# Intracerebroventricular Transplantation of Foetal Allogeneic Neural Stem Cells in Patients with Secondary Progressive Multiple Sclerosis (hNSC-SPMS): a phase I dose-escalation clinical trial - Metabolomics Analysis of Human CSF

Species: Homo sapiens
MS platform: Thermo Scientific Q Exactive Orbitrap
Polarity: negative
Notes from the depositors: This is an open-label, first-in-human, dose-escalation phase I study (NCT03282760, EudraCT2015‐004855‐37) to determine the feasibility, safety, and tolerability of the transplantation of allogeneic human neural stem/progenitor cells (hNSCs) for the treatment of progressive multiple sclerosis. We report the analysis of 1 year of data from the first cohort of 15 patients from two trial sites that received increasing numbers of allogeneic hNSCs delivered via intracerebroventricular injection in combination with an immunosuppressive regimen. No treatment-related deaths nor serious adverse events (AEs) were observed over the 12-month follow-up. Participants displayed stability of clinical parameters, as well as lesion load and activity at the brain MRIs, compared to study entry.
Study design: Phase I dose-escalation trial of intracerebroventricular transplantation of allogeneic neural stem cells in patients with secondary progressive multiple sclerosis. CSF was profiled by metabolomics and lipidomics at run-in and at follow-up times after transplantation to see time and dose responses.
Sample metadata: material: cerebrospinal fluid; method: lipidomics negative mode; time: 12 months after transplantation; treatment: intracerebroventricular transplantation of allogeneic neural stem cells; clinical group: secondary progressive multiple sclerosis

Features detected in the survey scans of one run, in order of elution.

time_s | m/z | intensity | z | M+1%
263 | 278.1882 | 1.8e4 | - | -
263 | 391.3060 | 1.5e4 | - | -
263 | 1027.8965 | 1.5e4 | - | -
263 | 365.2189 | 1.4e4 | - | -
263 | 618.4855 | 1.3e4 | - | -
263 | 162.9646 | 1.1e4 | - | -
263 | 395.0694 | 1.0e4 | - | -
263 | 282.2524 | 1.0e4 | - | -
263 | 520.3927 | 8.8e3 | - | -
263 | 173.8850 | 8.5e3 | - | -
263 | 330.0234 | 7.8e3 | - | -
263 | 127.0865 | 7.7e3 | - | -
263 | 215.0925 | 6.9e3 | - | -
263 | 165.8366 | 2.2e4 | - | -
263 | 209.0852 | 1.6e4 | - | -
263 | 290.9695 | 1.4e4 | - | -
263 | 647.1293 | 1.0e4 | - | -
263 | 773.6350 | 9.9e3 | - | -
263 | 213.9259 | 7.8e3 | - | -
264 | 453.1692 | 4.4e4 | - | -
264 | 179.9549 | 3.0e4 | - | -
264 | 594.3758 | 1.3e4 | - | -
264 | 197.9298 | 1.1e4 | - | -
264 | 289.0323 | 1.0e4 | - | -
264 | 156.0657 | 8.4e3 | - | -
264 | 417.1925 | 5.5e4 | - | -
264 | 412.1619 | 3.0e4 | - | -
264 | 189.8610 | 2.1e4 | - | -
264 | 163.8395 | 2.1e4 | - | -
264 | 237.9502 | 1.7e4 | - | -
264 | 309.1747 | 1.5e4 | - | -
264 | 413.2226 | 1.5e4 | - | -
264 | 554.3469 | 1.2e4 | - | -
264 | 475.3838 | 1.0e4 | - | -
264 | 418.9746 | 1.0e4 | - | -
264 | 185.0926 | 9.9e3 | - | -
264 | 285.1136 | 9.1e3 | - | -
264 | 605.4469 | 8.3e3 | - | -
265 | 305.0235 | 7.5e4 | - | -
265 | 387.0268 | 5.9e4 | - | -
265 | 485.0041 | 2.2e4 | - | -
265 | 239.1588 | 1.2e4 | - | -
265 | 582.9809 | 1.2e4 | - | -
265 | 321.0507 | 1.1e4 | - | -
265 | 159.9780 | 9.6e3 | - | -
265 | 247.8926 | 9.4e3 | - | -
265 | 216.8803 | 3.1e4 | - | -
265 | 403.0008 | 2.2e4 | - | -
265 | 859.7080 | 1.0e4 | - | -
265 | 265.9474 | 1.0e4 | - | -
265 | 585.2862 | 8.9e3 | - | -
265 | 245.9838 | 8.5e3 | - | -
265 | 144.8653 | 8.4e3 | - | -
265 | 536.3811 | 8.1e3 | - | -
265 | 683.3231 | 7.8e3 | - | -
266 | 411.1585 | 1.1e5 | - | -
266 | 265.1483 | 5.8e4 | - | -
266 | 469.0298 | 3.1e4 | - | -
266 | 210.9310 | 2.5e4 | - | -
266 | 453.2055 | 2.3e4 | - | -
266 | 302.1481 | 1.8e4 | - | -
266 | 438.1772 | 1.6e4 | - | -
266 | 646.1318 | 8.5e3 | - | -
266 | 211.9463 | 1.2e5 | - | -
266 | 291.2004 | 6.3e4 | - | -
266 | 242.1761 | 6.2e4 | - | -
266 | 1097.9557 | 1.2e4 | - | -
266 | 743.3813 | 9.8e3 | - | -
266 | 200.1288 | 9.1e3 | - | -
266 | 715.0394 | 8.8e3 | - | -
267 | 225.9264 | 5.9e4 | - | -
267 | 511.2343 | 2.0e4 | - | -
267 | 320.9981 | 1.7e4 | - | -
267 | 181.9521 | 1.5e4 | - | -
267 | 441.2536 | 1.1e4 | - | -
267 | 664.9840 | 9.7e3 | - | -
267 | 200.1733 | 9.2e3 | - | -
267 | 143.9904 | 9.1e3 | - | -
267 | 325.1847 | 7.7e4 | - | -
267 | 166.9929 | 3.4e4 | - | -
267 | 223.3756 | 1.6e4 | - | -
267 | 212.9274 | 1.5e4 | - | -
267 | 227.9732 | 9.8e3 | - | -
267 | 582.3787 | 9.5e3 | - | -
267 | 154.9328 | 8.8e3 | - | -
267 | 241.1559 | 7.6e3 | - | -
267 | 527.2565 | 1.9e4 | - | -
267 | 154.0976 | 1.1e4 | - | -
267 | 775.3710 | 9.1e3 | - | -
267 | 167.0193 | 7.3e3 | - | -
268 | 301.1449 | 8.0e4 | - | -
268 | 478.2533 | 7.2e4 | - | -
268 | 139.0060 | 4.1e4 | - | -
268 | 236.9771 | 3.2e4 | - | -
268 | 463.2347 | 2.0e4 | - | -
268 | 371.1572 | 1.1e4 | - | -
268 | 238.9483 | 1.1e4 | - | -
268 | 490.2537 | 1.1e4 | - | -
268 | 292.0619 | 8.1e3 | - | -
268 | 165.0581 | 1.7e4 | - | -
268 | 273.9790 | 1.6e4 | - | -
268 | 169.0862 | 1.2e4 | - | -
268 | 250.1562 | 8.7e3 | - | -
268 | 860.7101 | 8.7e3 | - | -
269 | 311.1692 | 8.5e4 | - | -
269 | 288.0311 | 8.4e4 | - | -
269 | 326.1881 | 1.9e4 | - | -
269 | 211.9530 | 1.7e4 | - | -
269 | 299.2593 | 1.6e4 | - | -
269 | 717.6140 | 1.2e4 | - | -
269 | 340.2036 | 1.0e4 | - | -
269 | 237.9743 | 8.4e3 | - | -
269 | 497.1679 | 7.8e3 | - | -
269 | 573.1097 | 1.7e4 | 1 | 48
269 | 414.1588 | 1.1e4 | - | -
269 | 373.0631 | 1.1e4 | - | -
269 | 525.1126 | 9.7e3 | - | -
269 | 145.0860 | 8.2e3 | - | -
269 | 346.0016 | 7.5e3 | - | -
270 | 126.9039 | 3.2e4 | - | -
270 | 475.3834 | 9.1e3 | - | -
270 | 270.2525 | 8.6e3 | - | -
270 | 199.1085 | 7.0e3 | - | -
270 | 489.2497 | 3.0e4 | - | -
270 | 181.0534 | 1.5e4 | - | -
270 | 478.2172 | 1.2e4 | - | -
270 | 243.1796 | 1.0e4 | - | -
270 | 217.8781 | 8.7e3 | - | -
270 | 187.1334 | 8.5e3 | - | -
270 | 331.0197 | 7.4e3 | - | -
270 | 160.9730 | 7.3e3 | - | -
271 | 210.9496 | 9.9e4 | - | -
271 | 701.3342 | 2.1e4 | - | -
271 | 567.0066 | 1.9e4 | - | -
271 | 535.4052 | 1.7e4 | - | -
271 | 762.3946 | 9.5e3 | - | -
271 | 285.0268 | 8.8e3 | - | -
271 | 200.1288 | 8.3e3 | - | -
271 | 731.0135 | 1.3e4 | - | -
271 | 503.2027 | 8.8e3 | - | -
272 | 375.1818 | 7.9e4 | 1 | 26
272 | 526.2533 | 7.0e4 | - | -
272 | 288.9957 | 3.1e4 | - | -
272 | 343.1919 | 2.3e4 | - | -
272 | 502.2086 | 1.1e4 | - | -
272 | 449.0983 | 1.0e4 | - | -
272 | 357.0144 | 9.8e3 | - | -
272 | 615.2969 | 8.9e3 | - | -
272 | 646.1317 | 8.9e3 | - | -
272 | 394.9609 | 6.8e3 | - | -
272 | 793.3815 | 6.8e3 | - | -
272 | 245.8949 | 6.1e4 | - | -
272 | 239.2016 | 7.3e3 | - | -
273 | 277.1846 | 9.2e4 | - | -
273 | 387.0979 | 1.1e4 | - | -
273 | 156.9899 | 8.7e3 | - | -
273 | 421.1874 | 6.7e4 | - | -
273 | 437.2091 | 3.9e4 | - | -
273 | 218.8762 | 1.7e4 | - | -
273 | 520.3932 | 9.9e3 | - | -
273 | 339.3270 | 8.4e3 | - | -
274 | 198.9072 | 3.1e4 | - | -
274 | 551.0332 | 2.3e4 | - | -
274 | 305.2160 | 2.1e4 | - | -
274 | 506.2484 | 1.1e4 | - | -
274 | 229.1444 | 1.0e4 | - | -
274 | 176.9596 | 8.8e3 | - | -
274 | 289.0337 | 8.7e3 | - | -
274 | 413.1552 | 3.9e4 | - | -
274 | 454.1724 | 1.4e4 | - | -
274 | 473.2188 | 1.4e4 | - | -
274 | 633.0363 | 1.4e4 | - | -
274 | 261.0295 | 1.1e4 | - | -
274 | 340.2036 | 1.1e4 | - | -
274 | 773.6350 | 7.9e3 | - | -
275 | 263.9502 | 2.7e4 | - | -
275 | 422.1915 | 1.6e4 | - | -
275 | 137.0266 | 1.5e4 | - | -
275 | 127.0865 | 9.8e3 | - | -
275 | 525.1129 | 8.8e3 | - | -
275 | 195.9328 | 2.8e4 | - | -
275 | 282.2523 | 9.6e3 | - | -
275 | 173.8850 | 8.5e3 | - | -
275 | 702.3376 | 1.1e4 | - | -
275 | 168.9133 | 8.8e3 | - | -
276 | 468.2894 | 9.1e3 | - | -
276 | 859.7076 | 8.7e3 | - | -
277 | 719.3449 | 1.7e4 | - | -
277 | 649.0103 | 1.4e4 | - | -
277 | 191.8575 | 1.2e4 | - | -
277 | 247.8926 | 8.8e3 | - | -
277 | 267.1719 | 8.4e3 | - | -
277 | 166.0978 | 8.2e3 | - | -
277 | 159.1018 | 8.1e3 | - | -
277 | 459.3277 | 7.5e3 | - | -
277 | 150.0551 | 9.8e3 | - | -
278 | 418.1964 | 1.9e4 | - | -
278 | 206.0932 | 1.0e4 | - | -
278 | 395.0694 | 8.6e3 | - | -
278 | 762.3952 | 8.0e3 | - | -
